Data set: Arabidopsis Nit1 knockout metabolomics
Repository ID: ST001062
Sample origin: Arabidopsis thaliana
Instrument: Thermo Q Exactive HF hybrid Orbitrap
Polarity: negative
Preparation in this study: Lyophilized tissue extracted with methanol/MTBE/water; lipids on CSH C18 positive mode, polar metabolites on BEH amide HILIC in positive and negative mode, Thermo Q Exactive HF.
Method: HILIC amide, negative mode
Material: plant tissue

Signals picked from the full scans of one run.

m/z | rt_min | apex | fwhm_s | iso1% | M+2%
116.9274 | 0.65 | 1.0e6 | 6 | - | -
101.9327 | 0.66 | 3.1e5 | 2 | - | -
116.9274 | 0.70 | 9.5e5 | 1 | - | -
146.9376 | 0.71 | 4.2e5 | 9 | - | -
132.8668 | 0.71 | 4.1e5 | 11 | - | -
115.9196 | 0.72 | 8.2e5 | 21 | - | -
116.9274 | 0.73 | 8.6e5 | 2 | - | -
165.0197 | 0.73 | 4.6e5 | 2 | 9 | -
61.9870 | 0.74 | 4.9e6 | 5 | - | -
141.0197 | 0.74 | 1.9e6 | 2 | 7 | -
92.9268 | 0.74 | 3.4e5 | 52 | - | -
118.0036 | 0.75 | 1.7e6 | 2 | 5 | -
91.0024 | 0.75 | 1.7e6 | 7 | - | -
161.0096 | 0.75 | 1.3e6 | 2 | 7 | -
146.9650 | 0.75 | 1.1e6 | 4 | - | -
144.9225 | 0.75 | 8.2e5 | 7 | - | -
239.0323 | 0.75 | 3.4e5 | 3 | 12 | -
109.9984 | 0.76 | 1.1e6 | 2 | - | -
116.0243 | 0.76 | 1.0e6 | 3 | 7 | 2
108.9854 | 0.78 | 1.8e6 | 2 | 5 | 6
144.0193 | 0.78 | 3.9e5 | 3 | 9 | -
305.9429 | 0.78 | 3.0e5 | 1 | - | -
100.9449 | 0.79 | 2.7e6 | 2 | - | -
117.0197 | 0.79 | 3.9e5 | 2 | 6 | -
87.0022 | 0.79 | 3.2e5 | 2 | - | -
121.0032 | 0.79 | 2.8e5 | 2 | - | -
61.9870 | 0.81 | 4.5e6 | 3 | - | -
489.2781 | 0.81 | 6.8e5 | 2 | 28 | -
118.0148 | 0.81 | 4.5e5 | 2 | - | -
132.0193 | 0.81 | 2.2e6 | 2 | 6 | -
146.9650 | 0.81 | 1.0e6 | 5 | - | -
112.9847 | 0.81 | 4.6e5 | 2 | - | -
163.9473 | 0.82 | 3.7e6 | 2 | 4 | 9
116.9274 | 0.82 | 7.7e5 | 4 | - | -
112.9981 | 0.82 | 5.7e5 | 1 | - | -
83.9901 | 0.82 | 3.5e5 | 2 | - | -
94.0034 | 0.83 | 2.6e6 | 1 | 9 | -
146.9649 | 0.83 | 1.0e6 | 1 | - | -
119.9458 | 0.83 | 6.1e5 | 5 | - | -
111.9851 | 0.83 | 3.1e5 | 2 | - | -
91.0024 | 0.84 | 1.7e6 | 4 | - | -
195.9196 | 0.84 | 5.4e5 | 2 | - | -
168.0195 | 0.85 | 3.5e5 | 2 | - | -
61.9870 | 0.85 | 4.8e6 | 5 | - | -
98.9545 | 0.85 | 8.6e5 | 2 | - | -
144.9225 | 0.85 | 7.9e5 | 5 | - | -
243.1237 | 0.85 | 5.9e5 | 2 | 16 | -
165.0400 | 0.87 | 6.5e5 | 1 | 5 | -
313.0788 | 0.88 | 5.3e5 | 2 | - | -
91.0024 | 0.89 | 1.7e6 | 5 | - | -
197.8074 | 0.89 | 1.6e6 | 59 | - | -
195.8104 | 0.89 | 1.3e6 | 59 | 2 | -
199.8045 | 0.89 | 7.6e5 | 59 | - | -
239.0596 | 0.89 | 7.1e5 | 3 | - | -
146.9376 | 0.89 | 3.7e5 | 5 | - | -
146.9650 | 0.89 | 8.8e5 | 2 | - | -
116.9274 | 0.90 | 7.5e5 | 5 | - | -
275.9500 | 0.90 | 2.9e5 | 2 | - | -
119.9459 | 0.91 | 5.7e5 | 7 | - | -
109.9984 | 0.91 | 2.9e5 | 2 | - | -
233.1546 | 0.92 | 3.6e5 | 2 | 14 | -
458.1033 | 0.92 | 8.2e5 | 2 | 24 | -
93.0082 | 0.92 | 2.8e5 | 2 | - | -
147.0302 | 0.93 | 2.8e5 | 2 | - | -
130.0400 | 0.94 | 2.7e6 | 2 | 7 | -
116.0243 | 0.94 | 1.4e6 | 2 | 7 | -
118.0399 | 0.94 | 1.3e6 | 2 | 6 | -
144.0557 | 0.94 | 8.2e5 | 2 | - | -
132.8668 | 0.94 | 6.3e5 | 6 | - | -
142.0401 | 0.94 | 5.5e5 | 2 | - | -
140.0244 | 0.94 | 4.3e5 | 2 | - | -
209.9487 | 0.94 | 3.1e5 | 2 | 12 | 12
156.0558 | 0.94 | 2.8e5 | 3 | - | -
164.0457 | 0.95 | 2.4e6 | 2 | 8 | -
239.0596 | 0.95 | 1.4e6 | 2 | - | -
239.1288 | 0.95 | 1.4e6 | 2 | 15 | -
160.8411 | 0.95 | 9.4e5 | 4 | - | -
223.0282 | 0.95 | 3.4e5 | 2 | - | -
153.8676 | 0.95 | 3.1e5 | 27 | - | -
226.9962 | 0.95 | 2.9e5 | 12 | - | -
121.0396 | 0.96 | 3.0e6 | 2 | 6 | -
112.9845 | 0.96 | 6.2e5 | 7 | - | -
353.9100 | 0.96 | 3.3e5 | 2 | - | -
101.9326 | 0.96 | 3.2e5 | 23 | - | -
128.9585 | 0.96 | 2.9e5 | 9 | - | -
417.0623 | 0.97 | 7.4e5 | 2 | - | -
250.0544 | 0.97 | 3.4e5 | 2 | 19 | -
187.0507 | 0.98 | 2.6e6 | 2 | 11 | -
169.0399 | 0.98 | 7.4e5 | 2 | - | -
132.0557 | 0.98 | 5.3e5 | 2 | - | -
321.2107 | 0.99 | 4.0e5 | 2 | 17 | -
152.0279 | 1.00 | 2.4e6 | 2 | - | -
88.9690 | 1.00 | 4.7e5 | 2 | - | -
113.0167 | 1.00 | 4.0e5 | 2 | - | -
125.0168 | 1.00 | 3.1e5 | 2 | - | -
68.0127 | 1.01 | 3.2e6 | 2 | - | -
91.0024 | 1.01 | 1.7e6 | 5 | - | -
134.0349 | 1.01 | 1.1e6 | 4 | 7 | -
239.0924 | 1.01 | 1.1e6 | 2 | 12 | -
116.0243 | 1.01 | 6.9e5 | 2 | - | -
307.1952 | 1.01 | 5.9e5 | 2 | 15 | -
267.1240 | 1.01 | 5.0e5 | 2 | - | -
122.0348 | 1.01 | 4.4e5 | 2 | - | -
211.0972 | 1.01 | 4.3e5 | 2 | 10 | -
148.0506 | 1.01 | 4.2e5 | 3 | - | -
138.0121 | 1.01 | 1.4e6 | 2 | - | -
195.1021 | 1.01 | 1.2e6 | 2 | 11 | -
151.1119 | 1.01 | 1.1e6 | 2 | 11 | -
106.0398 | 1.01 | 6.1e5 | 2 | - | -
337.2058 | 1.01 | 5.9e5 | 2 | 14 | -
83.0126 | 1.01 | 3.2e5 | 2 | - | -
204.0662 | 1.01 | 2.8e5 | 2 | - | -
293.1795 | 1.02 | 2.5e6 | 2 | 14 | -
181.0500 | 1.02 | 5.1e5 | 3 | - | -
210.0083 | 1.03 | 2.6e6 | 2 | 6 | 13
109.0396 | 1.03 | 2.1e6 | 3 | 5 | -
138.0186 | 1.03 | 7.4e5 | 2 | - | -
279.1638 | 1.03 | 6.1e5 | 2 | 12 | -
132.8668 | 1.03 | 4.2e5 | 2 | - | -
120.0192 | 1.03 | 3.5e5 | 3 | - | -
270.0267 | 1.03 | 3.4e5 | 2 | - | -
122.0349 | 1.04 | 2.5e6 | 1 | 4 | -
106.0399 | 1.04 | 1.6e6 | 2 | 6 | -
92.0242 | 1.04 | 6.1e5 | 3 | 7 | -
80.0241 | 1.04 | 2.8e5 | 2 | - | -
69.0081 | 1.04 | 2.8e5 | 3 | - | -
309.1744 | 1.04 | 1.6e6 | 2 | 16 | 28
84.9853 | 1.04 | 1.3e6 | 2 | - | -
272.0059 | 1.04 | 8.8e5 | 2 | - | -
98.0235 | 1.04 | 8.8e5 | 2 | 6 | -
253.1446 | 1.04 | 3.9e5 | 2 | - | -
218.8169 | 1.04 | 3.7e5 | 1 | - | -
220.8140 | 1.04 | 3.4e5 | 1 | - | -
229.8607 | 1.06 | 5.0e6 | 2 | 2 | 13
157.9000 | 1.06 | 4.5e6 | 2 | 1 | 3
199.8807 | 1.06 | 3.8e6 | 3 | - | -
158.9240 | 1.06 | 3.7e6 | 1 | - | -
178.8797 | 1.06 | 2.5e6 | 4 | 3 | 40
251.1323 | 1.06 | 8.6e5 | 2 | 10 | -
160.9199 | 1.06 | 5.3e5 | 2 | - | -
158.9002 | 1.06 | 5.1e5 | 2 | - | -
285.8410 | 1.06 | 4.7e5 | 2 | - | -
200.8805 | 1.06 | 4.0e5 | 3 | - | -
381.2319 | 1.06 | 3.8e5 | 2 | 21 | -
227.8653 | 1.06 | 3.2e5 | 2 | - | -
295.1585 | 1.06 | 3.0e5 | 2 | - | -
201.8760 | 1.06 | 3.0e5 | 2 | - | -
121.0284 | 1.07 | 2.3e6 | 2 | - | -
138.9396 | 1.07 | 8.8e5 | 2 | - | -
142.9523 | 1.07 | 2.9e5 | 3 | - | -
162.9815 | 1.07 | 4.9e5 | 2 | - | -
118.9914 | 1.07 | 3.8e5 | 2 | - | -
264.8300 | 1.08 | 1.2e6 | 2 | - | -
206.8542 | 1.08 | 8.6e5 | 4 | - | -
266.8268 | 1.08 | 5.3e5 | 2 | - | -
208.8508 | 1.08 | 2.9e5 | 4 | - | -
307.9221 | 1.09 | 1.5e6 | 2 | 4 | 22
353.2006 | 1.09 | 8.1e5 | 2 | - | -
241.8235 | 1.09 | 6.4e5 | 2 | - | -
243.8204 | 1.09 | 4.3e5 | 2 | - | -
299.0345 | 1.10 | 1.2e6 | 2 | 12 | -
183.8476 | 1.10 | 6.1e5 | 3 | - | -
218.8169 | 1.10 | 4.1e5 | 2 | - | -
185.8446 | 1.10 | 4.0e5 | 3 | - | -
220.8139 | 1.10 | 3.8e5 | 2 | - | -
278.8286 | 1.10 | 3.7e5 | 2 | - | -
280.8255 | 1.10 | 3.0e5 | 2 | - | -
339.2654 | 1.11 | 2.7e6 | 2 | 21 | 4
107.0239 | 1.11 | 1.5e6 | 2 | 6 | 4
160.8411 | 1.11 | 8.7e5 | 2 | 4 | -
402.2612 | 1.11 | 7.5e5 | 2 | 22 | -
375.2423 | 1.11 | 5.0e5 | 2 | - | -
100.9324 | 1.12 | 2.5e6 | 9 | - | -
387.0516 | 1.12 | 1.2e6 | 2 | 16 | -
162.8382 | 1.12 | 1.0e6 | 4 | 2 | 29
116.9274 | 1.12 | 7.4e5 | 6 | - | -
115.9196 | 1.12 | 6.1e5 | 6 | - | -
255.0543 | 1.12 | 4.2e5 | 2 | - | -
155.8732 | 1.12 | 3.6e5 | 3 | - | -
226.9962 | 1.12 | 3.0e5 | 3 | - | -
101.0232 | 1.12 | 1.4e6 | 2 | 5 | -
255.8222 | 1.12 | 1.2e6 | 3 | - | -
257.8193 | 1.12 | 1.2e6 | 3 | - | -
267.1604 | 1.12 | 7.6e5 | 2 | 17 | -
146.9650 | 1.12 | 7.2e5 | 3 | - | -
98.0235 | 1.12 | 5.4e5 | 6 | - | -
259.8163 | 1.12 | 3.8e5 | 3 | - | -
133.0132 | 1.12 | 3.2e5 | 23 | - | -
397.2267 | 1.13 | 7.5e5 | 2 | - | -
106.0399 | 1.13 | 6.4e5 | 2 | - | -
120.0556 | 1.13 | 4.1e5 | 2 | - | -
182.0088 | 1.13 | 3.5e5 | 6 | - | -
189.8574 | 1.13 | 3.2e5 | 3 | - | -
84.0077 | 1.14 | 9.3e5 | 2 | 14 | -
92.0242 | 1.14 | 3.0e5 | 2 | - | -
84.0078 | 1.16 | 4.4e6 | 1 | 3 | -
277.1446 | 1.16 | 2.8e6 | 2 | 18 | -
146.9957 | 1.16 | 5.0e5 | 2 | - | -
89.0232 | 1.16 | 4.4e5 | 6 | - | -
200.0195 | 1.16 | 3.2e6 | 2 | 8 | -
72.9918 | 1.16 | 2.8e6 | 2 | 2 | -
197.8074 | 1.16 | 1.6e6 | 7 | 3 | 48
99.0076 | 1.16 | 1.5e6 | 2 | 4 | -
195.8104 | 1.16 | 1.3e6 | 7 | 3 | -
115.0025 | 1.16 | 1.2e6 | 2 | 5 | -
162.9020 | 1.16 | 7.7e5 | 2 | - | -
145.0133 | 1.16 | 5.8e5 | 2 | - | -
347.0259 | 1.16 | 5.7e5 | 2 | - | -
154.9977 | 1.16 | 5.5e5 | 2 | - | -
164.8991 | 1.16 | 4.7e5 | 2 | - | -
100.0028 | 1.16 | 4.6e5 | 2 | - | -
478.1724 | 1.16 | 4.3e5 | 2 | - | -
119.9459 | 1.16 | 4.1e5 | 6 | - | -
258.0443 | 1.16 | 3.8e5 | 2 | - | -
259.0032 | 1.16 | 3.7e5 | 2 | - | -
185.0813 | 1.16 | 3.2e5 | 3 | 13 | -
138.0186 | 1.17 | 2.5e6 | 2 | 7 | -
132.8668 | 1.17 | 4.8e5 | 7 | - | -
146.9650 | 1.17 | 4.6e5 | 3 | - | -
149.9679 | 1.17 | 4.1e5 | 2 | - | -
134.8640 | 1.17 | 2.9e5 | 7 | - | -
122.0236 | 1.18 | 2.9e6 | 3 | 6 | -
208.9692 | 1.19 | 2.1e6 | 2 | 6 | -
121.0284 | 1.19 | 3.4e5 | 3 | - | -
129.0546 | 1.19 | 3.0e5 | 3 | - | -
108.0192 | 1.20 | 1.5e6 | 2 | - | -
255.8222 | 1.20 | 8.8e5 | 3 | - | -
257.8193 | 1.20 | 8.1e5 | 3 | - | -
187.8604 | 1.20 | 6.0e5 | 3 | - | -
186.0402 | 1.20 | 4.6e5 | 3 | - | -
419.0672 | 1.20 | 4.3e5 | 2 | - | -
189.8574 | 1.20 | 3.4e5 | 3 | - | -
115.9195 | 1.21 | 6.2e5 | 7 | - | -
370.0700 | 1.21 | 5.3e5 | 1 | - | -
107.0239 | 1.21 | 3.8e5 | 4 | - | -
151.0391 | 1.21 | 3.5e5 | 2 | - | -
462.0059 | 1.22 | 1.7e6 | 2 | - | -
327.9324 | 1.22 | 1.1e6 | 2 | 9 | -
296.9532 | 1.22 | 2.7e5 | 1 | - | -
436.6491 | 1.23 | 4.3e6 | 2 | - | -
276.7993 | 1.23 | 2.6e6 | 2 | - | -
226.8300 | 1.23 | 2.5e6 | 2 | - | -
380.7141 | 1.23 | 2.2e6 | 2 | - | -
254.9160 | 1.23 | 1.7e6 | 2 | - | -
344.7134 | 1.23 | 1.4e6 | 2 | - | -
327.9067 | 1.23 | 1.4e6 | 2 | - | -
563.5540 | 1.23 | 1.0e6 | 2 | - | -
318.7374 | 1.23 | 1.0e6 | 3 | - | -
337.7401 | 1.23 | 9.3e5 | 2 | - | -
292.7734 | 1.23 | 7.5e5 | 2 | - | -
471.6179 | 1.23 | 6.7e5 | 2 | - | -
438.6495 | 1.23 | 6.6e5 | 2 | - | -
531.6292 | 1.23 | 6.3e5 | 2 | - | -
245.8041 | 1.23 | 5.3e5 | 2 | - | -
346.7105 | 1.23 | 3.8e5 | 2 | - | -
439.6936 | 1.23 | 3.5e5 | 2 | - | -
229.8335 | 1.23 | 2.8e5 | 2 | - | -
227.8300 | 1.23 | 2.8e5 | 2 | - | -
318.9321 | 1.23 | 2.8e5 | 2 | - | -
316.7392 | 1.24 | 2.2e6 | 3 | - | -
198.0038 | 1.24 | 5.9e5 | 2 | - | -
253.8095 | 1.24 | 4.5e5 | 2 | - | -
473.6152 | 1.24 | 2.8e5 | 2 | - | -
171.0655 | 1.24 | 5.5e5 | 2 | - | -
213.9634 | 1.24 | 4.7e5 | 2 | - | -
347.7581 | 1.24 | 3.7e5 | 2 | - | -
379.6824 | 1.24 | 3.6e5 | 3 | - | -
279.7968 | 1.24 | 3.4e5 | 3 | - | -
315.0295 | 1.25 | 4.5e6 | 2 | 12 | -
101.0232 | 1.25 | 2.4e6 | 3 | 6 | -
240.9964 | 1.25 | 1.3e6 | 2 | - | -
293.0704 | 1.25 | 8.5e5 | 2 | - | -
167.0375 | 1.25 | 4.7e5 | 1 | - | -
287.7468 | 1.25 | 4.3e5 | 2 | - | -
289.7439 | 1.25 | 3.7e5 | 2 | - | -
297.1531 | 1.26 | 4.6e6 | 3 | 15 | 4
91.0024 | 1.26 | 1.9e6 | 3 | - | -
112.9890 | 1.26 | 1.0e6 | 2 | - | -
112.9878 | 1.26 | 8.1e5 | 2 | - | -
177.0397 | 1.26 | 6.8e5 | 2 | - | -
314.0133 | 1.26 | 4.2e5 | 2 | - | -
251.0959 | 1.26 | 3.8e5 | 2 | - | -
226.9782 | 1.26 | 4.7e6 | 2 | - | -
113.9877 | 1.26 | 3.6e6 | 2 | - | -
215.0193 | 1.26 | 1.9e6 | 2 | 10 | -
112.9796 | 1.26 | 1.2e6 | 2 | - | -
329.0128 | 1.26 | 1.1e6 | 2 | - | -
112.9619 | 1.26 | 1.1e6 | 3 | - | -
261.0253 | 1.26 | 7.7e5 | 2 | 10 | -
114.9887 | 1.26 | 6.8e5 | 2 | - | -
187.0241 | 1.26 | 4.9e5 | 3 | - | -
96.0079 | 1.26 | 3.2e5 | 2 | - | -
495.0761 | 1.27 | 2.4e6 | 2 | 25 | -
185.0350 | 1.27 | 2.2e6 | 2 | 10 | -
508.9953 | 1.27 | 6.1e5 | 2 | - | -
291.0911 | 1.27 | 4.8e5 | 2 | - | -
115.0389 | 1.27 | 4.6e5 | 2 | - | -
289.0202 | 1.27 | 2.9e5 | 3 | - | -
126.9039 | 1.28 | 4.6e6 | 3 | - | -
381.0829 | 1.28 | 3.1e6 | 2 | 18 | -
417.0598 | 1.28 | 3.1e6 | 2 | 20 | 29
444.0786 | 1.28 | 1.2e6 | 2 | 24 | -
111.0076 | 1.28 | 7.6e5 | 2 | - | -
160.8411 | 1.28 | 6.3e5 | 6 | - | -
162.8382 | 1.28 | 5.9e5 | 9 | - | -
151.0391 | 1.28 | 5.8e5 | 2 | - | -
198.0402 | 1.28 | 3.8e5 | 2 | - | -
224.8032 | 1.28 | 3.4e5 | 7 | - | -
427.0882 | 1.28 | 3.4e5 | 2 | - | -
153.8676 | 1.28 | 3.0e5 | 2 | - | -
321.0617 | 1.28 | 2.8e5 | 2 | - | -
819.5279 | 1.28 | 2.8e5 | 2 | - | -
129.0182 | 1.29 | 3.8e6 | 2 | 5 | -
236.0046 | 1.29 | 3.3e6 | 2 | 7 | -
210.9825 | 1.29 | 2.9e6 | 2 | 7 | -
197.8074 | 1.29 | 2.3e6 | 6 | - | -
195.8103 | 1.29 | 1.8e6 | 6 | - | -
173.0084 | 1.29 | 1.3e6 | 2 | - | -
300.9216 | 1.29 | 1.2e6 | 2 | - | -
791.4969 | 1.29 | 1.1e6 | 2 | 50 | 19
199.8045 | 1.29 | 1.1e6 | 6 | - | -
99.0075 | 1.29 | 1.1e6 | 2 | - | -
139.0390 | 1.29 | 9.8e5 | 2 | - | -
85.0282 | 1.29 | 5.5e5 | 2 | - | -
169.0498 | 1.29 | 5.3e5 | 2 | - | -
215.1286 | 1.29 | 4.6e5 | 2 | - | -
221.0451 | 1.29 | 4.1e5 | 2 | - | -
71.0125 | 1.29 | 3.7e5 | 2 | - | -
193.0501 | 1.29 | 3.2e5 | 2 | - | -
122.0348 | 1.29 | 1.1e6 | 1 | - | -
177.9995 | 1.29 | 4.5e5 | 2 | - | -
229.0351 | 1.29 | 4.2e5 | 2 | - | -
279.1239 | 1.29 | 3.1e5 | 2 | - | -
157.0497 | 1.31 | 1.6e6 | 2 | 8 | -
180.0151 | 1.31 | 9.0e5 | 2 | - | -
236.0961 | 1.31 | 4.5e5 | 2 | - | -
154.9977 | 1.31 | 3.5e5 | 2 | - | -
282.0663 | 1.31 | 3.2e5 | 2 | - | -
179.0377 | 1.31 | 2.8e5 | 2 | - | -
128.9818 | 1.32 | 2.5e6 | 2 | 5 | -
209.9893 | 1.32 | 8.9e5 | 3 | - | -
224.9530 | 1.32 | 7.2e5 | 2 | - | -
277.0752 | 1.32 | 5.7e5 | 4 | - | -
93.0333 | 1.32 | 4.9e5 | 2 | - | -
252.9004 | 1.32 | 4.7e5 | 1 | - | -
80.9461 | 1.32 | 3.6e5 | 2 | - | -
113.0596 | 1.32 | 3.4e5 | 2 | - | -
146.9650 | 1.32 | 3.0e5 | 3 | - | -
228.1603 | 1.33 | 1.2e6 | 2 | 11 | -
165.9993 | 1.33 | 8.1e5 | 2 | - | -
201.1127 | 1.33 | 5.7e5 | 2 | - | -
225.1130 | 1.33 | 5.5e5 | 2 | 13 | -
131.0703 | 1.33 | 2.9e5 | 3 | - | -
381.0830 | 1.33 | 3.2e6 | 2 | 18 | -
427.0883 | 1.33 | 2.8e6 | 2 | 20 | -
444.0786 | 1.33 | 2.3e6 | 2 | 19 | -
419.0566 | 1.33 | 1.6e6 | 2 | - | -
198.1130 | 1.33 | 1.4e6 | 2 | - | -
126.9518 | 1.33 | 1.3e6 | 2 | - | -
495.0762 | 1.33 | 1.3e6 | 2 | - | -
68.9944 | 1.33 | 1.2e6 | 4 | - | -
193.0135 | 1.33 | 3.8e5 | 2 | - | -
508.9955 | 1.33 | 3.5e5 | 2 | - | -
281.0669 | 1.33 | 2.9e5 | 2 | - | -
321.0618 | 1.33 | 2.9e5 | 3 | - | -
199.0970 | 1.34 | 3.2e5 | 2 | - | -
121.0283 | 1.34 | 2.8e5 | 3 | - | -
274.0724 | 1.35 | 4.7e6 | 2 | 17 | -
315.0295 | 1.35 | 4.4e6 | 1 | 10 | -
138.0550 | 1.35 | 3.8e6 | 1 | - | -
380.0990 | 1.35 | 3.6e6 | 2 | 18 | -
187.0969 | 1.35 | 3.1e6 | 2 | - | -
334.0935 | 1.35 | 2.9e6 | 2 | - | -
397.0891 | 1.35 | 2.7e6 | 2 | - | -
319.0858 | 1.35 | 1.1e6 | 1 | - | -
182.0452 | 1.35 | 8.1e5 | 2 | - | -
113.9946 | 1.35 | 4.9e5 | 2 | - | -
155.0340 | 1.35 | 3.7e5 | 2 | - | -
125.0345 | 1.35 | 3.1e5 | 2 | - | -
289.0212 | 1.35 | 2.9e5 | 3 | - | -
178.0172 | 1.36 | 5.0e6 | 2 | - | -
84.9499 | 1.36 | 4.3e6 | 1 | - | -
88.9690 | 1.36 | 4.2e6 | 2 | - | -
279.0909 | 1.36 | 3.8e6 | 2 | 12 | -
177.0397 | 1.36 | 2.9e6 | 2 | - | -
285.9787 | 1.36 | 2.1e6 | 1 | - | -
433.0569 | 1.36 | 1.2e6 | 1 | - | -
173.0811 | 1.36 | 1.2e6 | 1 | - | -
295.1222 | 1.36 | 7.7e5 | 2 | - | -
261.1346 | 1.36 | 6.8e5 | 1 | - | -
190.0538 | 1.36 | 5.8e5 | 1 | - | -
112.9981 | 1.36 | 5.4e5 | 2 | - | -
305.1066 | 1.36 | 5.3e5 | 2 | - | -
96.9588 | 1.36 | 4.7e5 | 2 | - | -
301.0136 | 1.36 | 4.5e5 | 2 | - | -
449.1459 | 1.36 | 4.0e5 | 1 | - | -
156.0293 | 1.36 | 3.3e5 | 2 | - | -
166.0501 | 1.36 | 3.2e5 | 2 | - | -
113.0232 | 1.36 | 2.9e5 | 2 | - | -
200.0195 | 1.37 | 4.9e6 | 2 | 8 | -
